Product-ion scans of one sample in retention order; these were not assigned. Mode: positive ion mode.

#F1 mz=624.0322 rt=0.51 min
-----
331.952  5.4,
393.969  11.7,
413.975  5.5,
415.973  4.7,
455.987  7.6,
475.993  7.9,
477.988  11.5,
540.004  21.6,
558.018  7.9,
622.028  100.0
-----

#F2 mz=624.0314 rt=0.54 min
-----
477.988  4.4,
540.004  11.5,
558.015  3.8,
622.029  100.0
-----

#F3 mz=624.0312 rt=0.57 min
-----
477.988  4.7,
540.004  10.4,
558.014  3.7,
622.029  100.0
-----

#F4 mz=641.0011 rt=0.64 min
-----
232.060  18.0,
269.965  17.2,
287.943  15.9,
300.983  16.4,
328.990  21.0,
487.811  19.1,
518.026  22.3,
562.008  31.0,
582.009  27.1,
602.018  100.0
-----

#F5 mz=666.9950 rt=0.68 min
-----
229.933  3.9,
455.973  3.9,
477.983  4.9,
540.011  13.2,
540.989  5.0,
558.016  5.2,
602.019  12.6,
622.028  100.0,
623.029  21.5,
624.029  7.6
-----

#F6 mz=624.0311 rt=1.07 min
-----
393.969  3.4,
477.987  5.0,
540.005  11.5,
558.014  4.0,
622.029  100.0
-----

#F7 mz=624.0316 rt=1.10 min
-----
475.990  3.2,
477.987  4.7,
540.004  13.0,
558.014  3.8,
622.029  100.0
-----

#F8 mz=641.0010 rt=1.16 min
-----
134.992  10.0,
159.014  11.9,
330.965  10.4,
351.973  14.2,
517.998  10.6,
540.003  12.8,
602.017  100.0,
603.018  10.7,
622.041  13.2,
637.965  11.6
-----

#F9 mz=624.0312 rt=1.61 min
-----
393.969  3.3,
475.992  3.3,
477.988  4.9,
540.004  12.1,
558.015  4.1,
622.029  100.0
-----

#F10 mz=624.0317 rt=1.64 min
-----
393.970  3.6,
477.988  5.1,
540.004  13.1,
558.015  3.8,
622.029  100.0
-----

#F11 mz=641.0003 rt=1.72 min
-----
276.964  13.6,
493.941  12.6,
517.990  14.3,
542.002  13.2,
561.999  26.7,
582.013  21.3,
599.951  16.7,
601.656  12.6,
602.020  100.0,
603.019  13.4
-----

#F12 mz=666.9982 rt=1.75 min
-----
476.073  6.7,
477.993  7.5,
478.985  7.9,
499.026  5.9,
540.010  22.2,
602.018  7.5,
622.027  100.0,
623.028  8.9,
624.025  12.8,
639.483  6.2
-----

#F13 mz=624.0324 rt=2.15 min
-----
393.970  3.6,
455.985  3.2,
477.988  6.1,
540.005  13.3,
558.013  4.0,
622.029  100.0
-----

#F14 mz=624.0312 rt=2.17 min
-----
393.969  3.4,
475.992  3.8,
477.988  4.8,
540.004  12.1,
558.015  3.8,
622.029  100.0
-----

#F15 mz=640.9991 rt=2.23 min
-----
268.973  14.9,
300.748  14.5,
338.215  16.1,
455.988  18.6,
499.988  15.1,
539.999  30.6,
582.014  26.9,
602.021  100.0,
603.023  24.2,
622.026  17.2
-----

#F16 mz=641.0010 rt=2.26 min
-----
168.004  13.1,
290.926  16.1,
319.186  11.8,
393.974  16.6,
518.002  13.1,
540.033  11.2,
542.014  11.8,
582.016  20.1,
602.017  100.0,
603.019  19.3
-----

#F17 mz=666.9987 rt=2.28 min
-----
232.887  10.3,
344.901  10.8,
475.990  11.6,
525.149  10.9,
539.999  19.0,
558.009  14.6,
591.693  10.6,
602.024  15.0,
622.028  100.0,
623.034  13.1
-----

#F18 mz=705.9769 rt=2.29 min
-----
152.051  18.0,
329.127  15.3,
348.065  14.6,
582.011  19.9,
602.027  32.2,
619.965  15.1,
644.005  100.0,
645.008  21.0,
685.977  21.5,
705.979  33.1
-----

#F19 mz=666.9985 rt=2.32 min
-----
175.985  8.2,
255.040  8.6,
337.203  10.3,
393.960  8.0,
443.141  8.1,
499.003  8.0,
602.027  13.4,
622.025  100.0,
622.114  8.5,
623.029  11.2
-----

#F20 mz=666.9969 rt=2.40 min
-----
299.020  14.7,
321.202  14.0,
329.842  15.3,
458.852  17.7,
481.317  13.8,
540.005  27.7,
602.025  16.8,
622.027  100.0,
623.025  20.8,
624.032  16.0
-----

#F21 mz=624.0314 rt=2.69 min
-----
393.969  3.5,
475.992  3.2,
477.987  6.0,
540.004  11.8,
558.013  4.5,
622.029  100.0
-----

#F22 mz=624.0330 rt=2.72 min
-----
393.969  3.5,
475.992  3.5,
477.987  5.4,
540.004  13.1,
558.015  3.9,
622.029  100.0
-----

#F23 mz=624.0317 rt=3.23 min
-----
393.969  3.8,
475.992  3.2,
477.987  4.6,
540.005  11.3,
558.015  4.5,
622.029  100.0
-----

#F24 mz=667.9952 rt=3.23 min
-----
243.179  6.8,
336.795  7.0,
354.837  6.9,
410.009  6.9,
477.683  6.7,
506.268  6.9,
539.998  7.9,
602.012  13.4,
622.028  100.0,
623.026  17.7
-----

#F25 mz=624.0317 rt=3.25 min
-----
393.969  3.5,
475.992  3.1,
477.987  5.3,
540.004  12.7,
558.015  4.3,
622.029  100.0
-----

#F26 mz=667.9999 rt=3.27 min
-----
125.990  8.7,
243.045  8.7,
252.084  9.5,
285.117  11.2,
298.979  9.2,
477.989  11.5,
539.997  11.4,
622.028  100.0,
622.098  10.5,
623.027  27.6
-----

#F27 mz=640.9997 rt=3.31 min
-----
195.995  12.1,
297.997  13.1,
320.993  12.6,
333.124  12.2,
371.973  12.9,
454.842  13.3,
465.429  12.9,
602.021  100.0,
603.027  17.2,
637.991  13.6
-----

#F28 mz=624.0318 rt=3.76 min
-----
393.969  3.1,
475.991  3.1,
477.989  4.5,
540.004  11.6,
558.015  3.9,
622.029  100.0
-----

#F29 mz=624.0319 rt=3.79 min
-----
393.969  3.4,
477.988  4.6,
540.004  12.2,
558.014  3.8,
622.029  100.0
-----

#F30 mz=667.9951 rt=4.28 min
-----
276.778  9.7,
287.957  9.3,
391.739  9.0,
404.282  9.9,
435.787  9.0,
468.935  11.0,
475.992  9.2,
477.995  9.3,
622.026  100.0,
623.028  23.5
-----

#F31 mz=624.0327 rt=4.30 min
-----
475.992  3.3,
477.987  4.9,
540.004  13.7,
558.016  4.4,
622.029  100.0
-----

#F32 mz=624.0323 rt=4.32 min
-----
393.969  3.8,
477.987  4.7,
540.005  11.5,
558.015  4.2,
622.028  100.0
-----

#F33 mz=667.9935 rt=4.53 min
-----
161.011  12.2,
270.966  13.0,
283.870  10.1,
287.994  13.3,
414.963  10.1,
455.988  14.2,
510.687  14.4,
540.002  25.0,
622.027  100.0,
623.034  17.1
-----

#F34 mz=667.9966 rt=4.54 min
-----
161.001  10.2,
373.981  13.7,
416.965  11.8,
463.896  10.5,
475.999  11.0,
529.916  10.8,
540.006  16.3,
558.017  13.0,
622.027  100.0,
623.028  32.3
-----

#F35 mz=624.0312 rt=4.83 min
-----
477.988  4.9,
540.004  12.4,
558.014  4.6,
622.029  100.0
-----

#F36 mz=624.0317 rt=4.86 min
-----
393.969  3.8,
475.992  3.4,
477.988  5.3,
540.004  13.3,
558.014  4.5,
622.029  100.0
-----

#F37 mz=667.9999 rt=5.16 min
-----
176.070  6.8,
248.138  6.5,
333.861  7.2,
370.288  8.6,
417.156  7.1,
434.278  7.7,
501.658  6.8,
540.000  15.6,
622.026  100.0,
623.030  19.3
-----

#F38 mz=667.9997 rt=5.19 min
-----
468.823  11.4,
477.987  11.9,
540.003  17.7,
558.012  14.0,
560.061  11.7,
620.847  12.3,
621.863  11.5,
622.026  100.0,
623.033  16.1,
624.028  11.7
-----

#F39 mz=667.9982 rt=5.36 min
-----
186.960  7.8,
335.170  7.3,
336.908  7.3,
366.736  7.1,
393.985  12.8,
498.050  7.1,
540.005  17.9,
558.018  7.3,
622.028  100.0,
623.032  20.2
-----

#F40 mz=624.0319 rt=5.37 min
-----
393.969  4.6,
477.988  6.0,
540.005  13.2,
558.015  4.5,
622.029  100.0
-----

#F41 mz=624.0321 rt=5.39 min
-----
477.988  4.5,
540.005  11.2,
558.016  4.5,
622.029  100.0
-----

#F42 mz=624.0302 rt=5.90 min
-----
393.969  3.9,
455.986  3.6,
477.987  6.3,
540.005  14.0,
558.015  5.0,
622.028  100.0
-----

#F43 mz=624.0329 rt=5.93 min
-----
393.969  3.2,
477.988  5.1,
540.005  13.9,
558.014  3.9,
622.029  100.0
-----

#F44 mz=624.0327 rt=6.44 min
-----
393.970  3.3,
475.992  3.2,
477.988  4.7,
540.004  13.4,
558.015  4.9,
622.029  100.0
-----

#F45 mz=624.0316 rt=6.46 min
-----
393.970  3.7,
455.986  3.2,
477.988  5.3,
540.005  11.5,
558.015  3.9,
622.029  100.0
-----

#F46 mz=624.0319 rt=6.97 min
-----
393.969  3.9,
475.991  3.1,
477.987  5.2,
540.005  13.6,
558.016  4.4,
622.029  100.0
-----

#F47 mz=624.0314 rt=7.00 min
-----
393.970  3.9,
455.985  3.5,
475.992  3.5,
477.987  5.6,
540.005  14.1,
558.015  4.6,
622.029  100.0
-----

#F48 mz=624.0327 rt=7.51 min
-----
393.969  3.3,
475.993  3.4,
477.987  5.4,
540.005  12.1,
558.014  4.0,
622.029  100.0
-----

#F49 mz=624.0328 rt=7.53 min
-----
393.969  4.2,
477.988  5.1,
540.005  11.3,
558.014  3.7,
622.029  100.0
-----

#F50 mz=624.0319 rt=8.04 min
-----
393.969  3.5,
475.991  4.1,
477.987  6.5,
540.005  13.4,
558.015  4.2,
622.029  100.0
-----

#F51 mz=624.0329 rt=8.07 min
-----
393.969  3.5,
477.988  4.9,
540.006  12.7,
558.014  4.6,
622.029  100.0
-----

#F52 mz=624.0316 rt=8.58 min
-----
455.986  3.1,
477.987  5.5,
540.004  12.3,
558.014  4.7,
622.028  100.0
-----

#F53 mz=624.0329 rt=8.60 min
-----
475.993  3.4,
477.988  5.3,
540.005  11.5,
558.014  4.1,
622.029  100.0
-----

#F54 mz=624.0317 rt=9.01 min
-----
393.970  3.8,
455.985  3.3,
475.991  3.6,
477.989  5.9,
540.004  12.8,
558.014  4.2,
622.029  100.0
-----

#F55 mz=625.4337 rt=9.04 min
-----
331.953  3.1,
393.968  4.4,
415.972  3.2,
475.990  3.5,
477.988  5.3,
540.006  13.0,
541.008  5.7,
558.017  4.4,
622.027  100.0,
623.030  35.6
-----

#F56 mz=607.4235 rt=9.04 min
-----
127.993  41.6,
170.000  54.7,
184.019  41.7,
188.014  100.0,
202.028  58.0,
310.158  81.8,
311.163  42.7,
312.170  43.0,
329.175  96.0,
347.188  49.1
-----

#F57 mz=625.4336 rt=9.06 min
-----
393.968  3.5,
413.973  3.2,
455.985  3.8,
475.992  3.2,
477.989  8.5,
540.004  15.0,
541.007  5.2,
558.013  6.0,
622.028  100.0,
623.029  42.3
-----

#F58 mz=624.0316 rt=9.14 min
-----
393.970  3.2,
455.987  3.7,
475.993  3.7,
477.988  5.5,
540.004  15.3,
558.014  5.4,
622.028  100.0
-----

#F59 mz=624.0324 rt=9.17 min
-----
393.970  3.6,
475.991  3.4,
477.987  5.8,
540.005  12.2,
558.015  4.4,
622.029  100.0
-----

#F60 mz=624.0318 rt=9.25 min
-----
393.969  3.3,
475.992  3.4,
477.988  4.9,
540.005  14.6,
558.014  4.3,
622.029  100.0
-----

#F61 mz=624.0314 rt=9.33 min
-----
393.970  3.4,
477.987  6.1,
540.005  14.0,
558.016  4.5,
622.029  100.0
-----

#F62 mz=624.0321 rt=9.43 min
-----
393.970  3.3,
475.992  3.0,
477.987  5.3,
540.005  13.8,
558.015  4.4,
622.029  100.0
-----

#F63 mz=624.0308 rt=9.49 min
-----
393.970  3.5,
475.990  3.4,
477.987  5.0,
540.005  12.7,
558.015  4.3,
622.028  100.0
-----

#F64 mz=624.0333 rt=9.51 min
-----
393.969  3.8,
455.986  3.6,
475.991  3.2,
477.988  6.4,
540.005  13.9,
558.014  4.4,
622.029  100.0
-----

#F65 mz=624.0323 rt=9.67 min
-----
393.969  3.4,
455.987  3.1,
475.992  3.3,
477.989  5.4,
540.004  13.7,
558.015  4.8,
622.029  100.0
-----

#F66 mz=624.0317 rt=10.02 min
-----
455.985  3.2,
475.993  3.4,
477.987  6.7,
540.005  14.7,
558.015  5.0,
622.029  100.0
-----

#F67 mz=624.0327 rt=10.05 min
-----
393.970  3.6,
477.989  5.2,
540.005  13.1,
558.015  4.5,
622.029  100.0
-----

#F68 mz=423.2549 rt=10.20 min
-----
158.995  90.8,
170.997  86.8,
173.011  85.2,
174.991  93.8,
181.053  70.9,
184.987  82.5,
185.011  63.9,
189.007  100.0,
341.199  63.9,
359.210  81.9
-----

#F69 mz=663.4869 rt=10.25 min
-----
101.849  15.7,
160.986  22.0,
202.026  13.0,
273.222  13.4,
282.165  13.6,
338.195  20.5,
349.193  20.3,
357.207  14.2,
622.029  100.0,
623.043  14.7
-----

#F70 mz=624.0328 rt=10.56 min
-----
393.970  3.4,
455.985  3.1,
475.993  3.1,
477.988  5.4,
540.005  11.5,
558.015  4.4,
622.029  100.0
-----

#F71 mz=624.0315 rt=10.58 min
-----
393.969  4.4,
455.987  3.3,
475.992  4.3,
477.989  6.1,
540.005  15.2,
558.014  4.7,
622.029  100.0
-----

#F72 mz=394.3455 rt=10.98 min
-----
46.038  10.6,
134.063  11.1,
134.096  19.5,
149.071  10.8,
170.992  12.4,
174.996  20.7,
184.983  12.1,
186.981  14.5,
211.076  10.8,
394.344  100.0
-----

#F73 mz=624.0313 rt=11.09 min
-----
393.969  4.2,
455.987  3.3,
475.992  4.4,
477.987  5.6,
540.005  14.3,
558.015  4.9,
622.028  100.0
-----

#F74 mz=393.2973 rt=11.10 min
-----
134.099  66.8,
149.022  100.0,
157.015  56.8,
181.053  58.6,
189.006  72.2,
195.019  40.2,
213.044  70.4,
236.890  39.6,
268.869  42.6,
393.296  81.1
-----

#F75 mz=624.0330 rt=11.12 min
-----
393.969  3.5,
413.976  3.1,
455.985  3.3,
475.994  3.5,
477.989  5.7,
540.006  14.3,
558.015  5.2,
622.029  100.0
-----

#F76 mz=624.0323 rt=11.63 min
-----
393.970  5.1,
455.987  4.0,
475.993  3.1,
477.987  7.6,
540.006  13.6,
558.015  5.1,
622.029  100.0
-----

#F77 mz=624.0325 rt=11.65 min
-----
393.970  3.5,
475.991  4.1,
477.988  5.3,
540.005  12.9,
558.015  4.4,
622.028  100.0,
624.033  3.1
-----

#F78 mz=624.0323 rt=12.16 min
-----
393.971  4.7,
477.987  6.4,
540.004  12.4,
558.013  4.5,
622.029  100.0,
624.031  3.2
-----

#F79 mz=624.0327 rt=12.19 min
-----
393.971  4.0,
455.986  3.9,
475.993  4.5,
477.988  6.3,
540.005  14.7,
558.016  6.1,
622.029  100.0
-----

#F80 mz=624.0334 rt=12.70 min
-----
393.970  4.0,
475.994  3.4,
477.988  6.5,
540.004  13.1,
558.014  5.1,
622.028  100.0
-----

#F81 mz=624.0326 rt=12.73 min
-----
393.968  3.2,
455.985  3.1,
475.993  3.5,
477.988  5.4,
540.004  12.9,
558.013  4.8,
622.028  100.0
-----

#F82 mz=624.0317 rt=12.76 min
-----
393.969  3.4,
455.986  3.5,
477.987  5.5,
540.005  14.7,
558.015  3.9,
622.028  100.0,
624.032  3.1
-----

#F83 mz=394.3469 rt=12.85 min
-----
98.967  8.6,
107.969  8.1,
134.096  16.4,
158.965  11.6,
182.054  8.3,
185.014  8.0,
199.026  8.3,
322.244  8.7,
377.403  8.3,
394.345  100.0
-----

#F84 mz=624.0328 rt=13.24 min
-----
393.969  3.4,
475.992  3.4,
477.989  4.4,
540.005  14.5,
558.017  3.9,
622.029  100.0
-----

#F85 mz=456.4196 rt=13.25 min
-----
111.895  8.7,
148.044  9.7,
158.960  17.1,
184.893  10.2,
237.053  10.9,
249.208  8.7,
255.129  11.5,
409.250  11.4,
441.398  8.7,
456.419  100.0
-----

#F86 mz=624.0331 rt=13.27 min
-----
413.977  3.6,
455.984  4.2,
477.988  6.1,
540.006  11.9,
558.016  4.0,
622.029  100.0
-----

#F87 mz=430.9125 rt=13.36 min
-----
158.966  13.5,
194.097  11.8,
226.947  11.5,
255.113  12.7,
257.188  12.3,
291.259  12.2,
327.223  15.6,
428.388  100.0,
429.327  14.2,
429.391  45.0
-----

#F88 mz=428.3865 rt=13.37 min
-----
158.961  21.8,
198.091  8.0,
230.157  6.9,
233.077  7.6,
244.166  10.8,
246.176  7.6,
284.819  7.5,
412.354  16.3,
426.411  6.9,
428.387  100.0
-----

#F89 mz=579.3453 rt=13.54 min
-----
54.993  10.3,
158.967  11.2,
214.085  12.6,
216.918  15.6,
240.012  11.7,
286.907  10.3,
309.115  14.5,
415.109  11.0,
576.476  10.6,
579.351  100.0
-----

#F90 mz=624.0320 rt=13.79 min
-----
289.945  3.9,
331.953  4.1,
393.970  4.9,
413.979  4.8,
455.988  5.9,
475.992  5.8,
477.987  9.8,
540.005  18.8,
622.030  100.0,
624.034  4.6
-----

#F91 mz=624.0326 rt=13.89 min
-----
393.970  6.1,
413.978  4.6,
415.968  4.5,
455.989  4.1,
475.996  3.3,
477.990  13.8,
540.004  20.0,
558.015  8.5,
622.029  100.0,
624.038  3.6
-----

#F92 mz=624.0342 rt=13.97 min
-----
331.956  3.8,
393.972  5.2,
475.999  4.7,
477.990  8.1,
540.008  14.3,
558.012  3.8,
622.030  100.0,
624.034  4.5
-----

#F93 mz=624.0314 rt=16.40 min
-----
475.993  3.1,
477.989  6.3,
540.005  13.4,
558.016  4.4,
622.030  100.0,
624.032  3.2
-----

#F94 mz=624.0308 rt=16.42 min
-----
393.968  3.2,
475.991  3.6,
477.989  5.4,
540.004  12.6,
558.014  5.0,
622.029  100.0
-----

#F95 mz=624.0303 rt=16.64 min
-----
393.969  3.1,
475.992  3.0,
477.987  4.6,
540.004  11.6,
558.014  3.6,
622.028  100.0
-----

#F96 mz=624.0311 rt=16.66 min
-----
393.969  3.5,
455.985  3.2,
477.987  4.9,
540.004  11.5,
558.014  4.5,
622.029  100.0
-----

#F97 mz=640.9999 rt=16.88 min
-----
319.903  16.5,
329.668  16.3,
365.822  20.3,
452.183  19.5,
455.986  22.3,
517.998  19.3,
562.016  17.0,
582.009  21.3,
592.166  16.3,
602.017  100.0
-----

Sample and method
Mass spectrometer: maXis
Run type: blank
Method: organic extract, maXis
Study: Human dataset
Tags: Human, Gastrointestinal tract
MassIVE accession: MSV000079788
